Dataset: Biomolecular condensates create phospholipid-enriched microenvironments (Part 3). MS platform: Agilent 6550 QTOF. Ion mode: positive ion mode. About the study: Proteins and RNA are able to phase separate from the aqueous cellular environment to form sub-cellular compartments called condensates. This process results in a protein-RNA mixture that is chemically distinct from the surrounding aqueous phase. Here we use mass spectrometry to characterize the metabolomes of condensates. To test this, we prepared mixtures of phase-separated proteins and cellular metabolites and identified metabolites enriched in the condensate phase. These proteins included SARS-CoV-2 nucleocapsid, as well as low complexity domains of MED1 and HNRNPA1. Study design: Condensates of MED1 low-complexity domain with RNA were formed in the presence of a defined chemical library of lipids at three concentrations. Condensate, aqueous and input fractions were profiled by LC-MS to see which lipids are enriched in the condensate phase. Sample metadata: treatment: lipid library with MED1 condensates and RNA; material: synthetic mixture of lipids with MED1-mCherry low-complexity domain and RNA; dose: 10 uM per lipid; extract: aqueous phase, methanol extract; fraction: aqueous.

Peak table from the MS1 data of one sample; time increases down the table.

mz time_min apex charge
374.963 17.79 3.0e3 -
318.981 17.79 2.8e3 -
257.182 17.79 2.6e3 -
276.159 17.79 2.3e3 -
463.169 17.79 1.9e3 -
159.001 17.81 1.6e4 -
228.985 17.81 6.0e3 -
382.887 17.81 4.2e3 -
162.941 17.81 4.0e3 -
365.136 17.81 3.7e3 -
173.089 17.81 3.6e3 -
680.904 17.81 3.5e3 -
173.079 17.81 3.4e3 -
679.014 17.81 2.8e3 -
753.078 17.81 2.3e3 -
345.202 17.81 2.2e3 -
353.304 17.81 2.0e3 -
128.954 17.83 1.4e4 -
88.978 17.83 9.4e3 -
323.007 17.83 7.8e3 -
265.142 17.83 5.7e3 -
169.093 17.83 4.8e3 -
333.277 17.83 3.6e3 -
342.301 17.83 3.2e3 -
183.970 17.83 3.2e3 -
211.171 17.83 3.1e3 -
286.239 17.83 2.6e3 -
245.934 17.83 2.4e3 -
441.369 17.83 2.1e3 -
361.272 17.83 2.0e3 -
479.024 17.84 1.1e4 -
271.003 17.84 9.2e3 -
649.017 17.84 4.4e3 -
583.008 17.84 4.4e3 -
305.170 17.84 3.0e3 -
272.224 17.84 2.3e3 -
249.111 17.84 2.2e3 -
251.126 17.86 6.2e3 -
309.169 17.86 4.2e3 -
295.152 17.86 4.0e3 -
